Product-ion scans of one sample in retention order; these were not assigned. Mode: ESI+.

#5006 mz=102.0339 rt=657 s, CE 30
<mz>97.008</mz><i>73</i>
<mz>79.018</mz><i>51</i>
<mz>78.997</mz><i>49</i>
<mz>74.096</mz><i>27</i>
<mz>74.060</mz><i>50</i>
<mz>70.013</mz><i>50</i>
<mz>60.081</mz><i>56</i>
<mz>60.045</mz><i>80</i>
<mz>56.965</mz><i>100</i>

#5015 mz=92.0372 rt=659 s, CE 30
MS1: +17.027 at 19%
<mz>89.002</mz><i>100</i>
<mz>79.997</mz><i>27</i>
<mz>78.877</mz><i>24</i>
<mz>52.018</mz><i>53</i>

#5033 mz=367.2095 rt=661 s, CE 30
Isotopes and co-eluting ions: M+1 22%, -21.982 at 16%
<mz>367.207</mz><i>100</i>
<mz>287.055</mz><i>3</i>
<mz>177.973</mz><i>1</i>
<mz>86.097</mz><i>2</i>
<mz>84.081</mz><i>2</i>
<mz>76.006</mz><i>1</i>

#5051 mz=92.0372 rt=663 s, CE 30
<mz>89.002</mz><i>100</i>
<mz>65.034</mz><i>26</i>
<mz>62.898</mz><i>25</i>
<mz>52.018</mz><i>51</i>

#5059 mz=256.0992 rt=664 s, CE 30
<mz>228.074</mz><i>67</i>
<mz>200.079</mz><i>100</i>
<mz>138.027</mz><i>28</i>
<mz>137.023</mz><i>34</i>
<mz>64.014</mz><i>28</i>

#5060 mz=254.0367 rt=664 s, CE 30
<mz>195.147</mz><i>47</i>
<mz>137.024</mz><i>78</i>
<mz>118.041</mz><i>100</i>
<mz>104.087</mz><i>43</i>
<mz>89.925</mz><i>41</i>
<mz>62.023</mz><i>47</i>
<mz>50.051</mz><i>44</i>

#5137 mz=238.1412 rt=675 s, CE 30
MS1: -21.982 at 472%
<mz>238.137</mz><i>100</i>
<mz>210.830</mz><i>5</i>
<mz>141.085</mz><i>5</i>
<mz>116.932</mz><i>3</i>
<mz>52.047</mz><i>4</i>
<mz>50.020</mz><i>4</i>

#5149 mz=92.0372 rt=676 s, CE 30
<mz>89.002</mz><i>70</i>
<mz>87.930</mz><i>36</i>
<mz>85.214</mz><i>29</i>
<mz>78.785</mz><i>40</i>
<mz>77.652</mz><i>36</i>
<mz>69.199</mz><i>31</i>
<mz>54.670</mz><i>33</i>
<mz>52.019</mz><i>100</i>

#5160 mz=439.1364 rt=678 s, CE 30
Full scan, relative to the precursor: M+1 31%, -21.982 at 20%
<mz>439.136</mz><i>100</i>
<mz>230.852</mz><i>4</i>
<mz>86.097</mz><i>9</i>
<mz>78.930</mz><i>4</i>
<mz>72.006</mz><i>4</i>
<mz>70.065</mz><i>5</i>
<mz>69.070</mz><i>4</i>

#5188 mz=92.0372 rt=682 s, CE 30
<mz>89.002</mz><i>100</i>
<mz>80.807</mz><i>27</i>
<mz>75.308</mz><i>24</i>
<mz>63.816</mz><i>29</i>
<mz>52.046</mz><i>28</i>
<mz>52.019</mz><i>90</i>

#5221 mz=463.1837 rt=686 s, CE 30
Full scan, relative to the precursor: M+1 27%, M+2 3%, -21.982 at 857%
<mz>463.184</mz><i>100</i>
<mz>448.157</mz><i>1</i>

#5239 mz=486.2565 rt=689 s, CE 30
<mz>486.251</mz><i>26</i>
<mz>468.315</mz><i>5</i>
<mz>451.271</mz><i>5</i>
<mz>406.296</mz><i>10</i>
<mz>388.284</mz><i>100</i>
<mz>353.246</mz><i>3</i>
<mz>197.081</mz><i>3</i>
<mz>177.055</mz><i>7</i>
<mz>159.117</mz><i>3</i>
<mz>133.101</mz><i>4</i>
<mz>107.086</mz><i>4</i>
<mz>105.069</mz><i>3</i>
<mz>86.097</mz><i>4</i>

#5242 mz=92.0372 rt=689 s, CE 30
<mz>92.037</mz><i>46</i>
<mz>89.003</mz><i>82</i>
<mz>77.201</mz><i>34</i>
<mz>52.018</mz><i>100</i>

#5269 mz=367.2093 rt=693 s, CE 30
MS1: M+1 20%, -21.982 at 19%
<mz>367.210</mz><i>100</i>
<mz>241.118</mz><i>8</i>
<mz>223.108</mz><i>4</i>
<mz>175.092</mz><i>3</i>
<mz>171.952</mz><i>3</i>
<mz>107.014</mz><i>3</i>
<mz>86.097</mz><i>2</i>

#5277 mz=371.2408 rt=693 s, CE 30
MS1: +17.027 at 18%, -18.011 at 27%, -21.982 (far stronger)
<mz>371.240</mz><i>100</i>
<mz>355.074</mz><i>5</i>
<mz>353.138</mz><i>13</i>
<mz>335.224</mz><i>3</i>
<mz>233.081</mz><i>4</i>
<mz>86.097</mz><i>7</i>

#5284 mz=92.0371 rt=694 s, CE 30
<mz>90.399</mz><i>43</i>
<mz>89.003</mz><i>79</i>
<mz>82.576</mz><i>40</i>
<mz>73.004</mz><i>41</i>
<mz>54.782</mz><i>42</i>
<mz>54.572</mz><i>39</i>
<mz>52.019</mz><i>100</i>

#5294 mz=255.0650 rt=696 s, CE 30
<mz>255.065</mz><i>100</i>
<mz>237.165</mz><i>10</i>
<mz>173.134</mz><i>7</i>
<mz>149.133</mz><i>6</i>
<mz>149.059</mz><i>5</i>
<mz>134.902</mz><i>5</i>
<mz>83.086</mz><i>6</i>
<mz>69.070</mz><i>6</i>
<mz>57.070</mz><i>7</i>

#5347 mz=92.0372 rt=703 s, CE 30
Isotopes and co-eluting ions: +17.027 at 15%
<mz>89.002</mz><i>100</i>
<mz>53.319</mz><i>31</i>
<mz>52.018</mz><i>99</i>

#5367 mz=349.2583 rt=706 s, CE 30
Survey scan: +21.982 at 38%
<mz>295.227</mz><i>71</i>
<mz>277.216</mz><i>100</i>
<mz>135.117</mz><i>39</i>
<mz>131.852</mz><i>37</i>
<mz>119.086</mz><i>35</i>
<mz>95.086</mz><i>41</i>
<mz>86.097</mz><i>41</i>
<mz>70.065</mz><i>47</i>

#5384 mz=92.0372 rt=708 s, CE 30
<mz>89.002</mz><i>60</i>
<mz>64.894</mz><i>32</i>
<mz>64.726</mz><i>29</i>
<mz>62.755</mz><i>32</i>
<mz>52.019</mz><i>100</i>

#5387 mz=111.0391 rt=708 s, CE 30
<mz>93.061</mz><i>15</i>
<mz>88.005</mz><i>100</i>
<mz>87.994</mz><i>13</i>
<mz>78.999</mz><i>18</i>

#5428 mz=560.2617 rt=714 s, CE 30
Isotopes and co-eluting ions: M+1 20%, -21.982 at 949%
<mz>560.264</mz><i>100</i>
<mz>542.210</mz><i>2</i>
<mz>215.971</mz><i>1</i>
<mz>195.794</mz><i>1</i>
<mz>184.073</mz><i>3</i>
<mz>111.994</mz><i>1</i>
<mz>86.097</mz><i>3</i>
<mz>70.065</mz><i>2</i>
<mz>60.985</mz><i>1</i>

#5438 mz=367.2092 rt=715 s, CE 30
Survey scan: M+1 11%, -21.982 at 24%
<mz>367.209</mz><i>100</i>
<mz>287.139</mz><i>2</i>
<mz>231.111</mz><i>1</i>
<mz>144.844</mz><i>1</i>
<mz>77.901</mz><i>1</i>
<mz>70.065</mz><i>3</i>

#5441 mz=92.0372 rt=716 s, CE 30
<mz>89.002</mz><i>60</i>
<mz>60.958</mz><i>31</i>
<mz>56.014</mz><i>30</i>
<mz>52.018</mz><i>100</i>

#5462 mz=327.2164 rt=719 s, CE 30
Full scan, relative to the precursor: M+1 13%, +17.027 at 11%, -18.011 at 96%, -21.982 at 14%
<mz>327.213</mz><i>100</i>
<mz>291.196</mz><i>94</i>
<mz>291.161</mz><i>22</i>
<mz>273.185</mz><i>60</i>
<mz>255.174</mz><i>24</i>
<mz>121.101</mz><i>26</i>
<mz>81.070</mz><i>29</i>

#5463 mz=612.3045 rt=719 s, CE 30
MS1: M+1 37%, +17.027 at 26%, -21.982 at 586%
<mz>612.305</mz><i>100</i>
<mz>571.048</mz><i>7</i>
<mz>516.224</mz><i>6</i>
<mz>120.081</mz><i>10</i>
<mz>90.043</mz><i>5</i>
<mz>86.097</mz><i>18</i>
<mz>72.081</mz><i>9</i>
<mz>70.065</mz><i>7</i>
<mz>54.891</mz><i>5</i>

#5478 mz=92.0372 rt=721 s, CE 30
<mz>71.601</mz><i>31</i>
<mz>69.414</mz><i>31</i>
<mz>52.018</mz><i>100</i>

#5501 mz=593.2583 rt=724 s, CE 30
<mz>496.272</mz><i>6</i>
<mz>478.263</mz><i>8</i>
<mz>470.267</mz><i>11</i>
<mz>468.250</mz><i>33</i>
<mz>345.181</mz><i>100</i>
<mz>344.171</mz><i>7</i>
<mz>301.154</mz><i>4</i>
<mz>285.160</mz><i>3</i>
<mz>180.102</mz><i>7</i>
<mz>166.086</mz><i>14</i>
<mz>126.091</mz><i>3</i>
<mz>65.923</mz><i>4</i>

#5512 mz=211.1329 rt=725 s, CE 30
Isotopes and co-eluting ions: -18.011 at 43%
<mz>211.130</mz><i>100</i>
<mz>193.123</mz><i>71</i>
<mz>175.112</mz><i>37</i>
<mz>172.153</mz><i>19</i>
<mz>165.128</mz><i>37</i>
<mz>157.102</mz><i>27</i>
<mz>153.091</mz><i>40</i>
<mz>151.112</mz><i>24</i>
<mz>149.097</mz><i>22</i>
<mz>147.117</mz><i>68</i>
<mz>133.101</mz><i>32</i>
<mz>123.081</mz><i>53</i>
<mz>119.086</mz><i>31</i>
<mz>107.086</mz><i>27</i>
<mz>105.070</mz><i>19</i>
<mz>97.065</mz><i>21</i>
<mz>95.086</mz><i>33</i>
<mz>95.049</mz><i>36</i>
<mz>91.055</mz><i>20</i>
<mz>81.071</mz><i>43</i>
<mz>67.054</mz><i>24</i>

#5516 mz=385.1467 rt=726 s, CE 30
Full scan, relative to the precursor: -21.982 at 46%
<mz>385.142</mz><i>100</i>
<mz>112.347</mz><i>16</i>
<mz>100.014</mz><i>15</i>
<mz>64.400</mz><i>14</i>

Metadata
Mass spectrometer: Thermo Q Exactive Orbitrap
This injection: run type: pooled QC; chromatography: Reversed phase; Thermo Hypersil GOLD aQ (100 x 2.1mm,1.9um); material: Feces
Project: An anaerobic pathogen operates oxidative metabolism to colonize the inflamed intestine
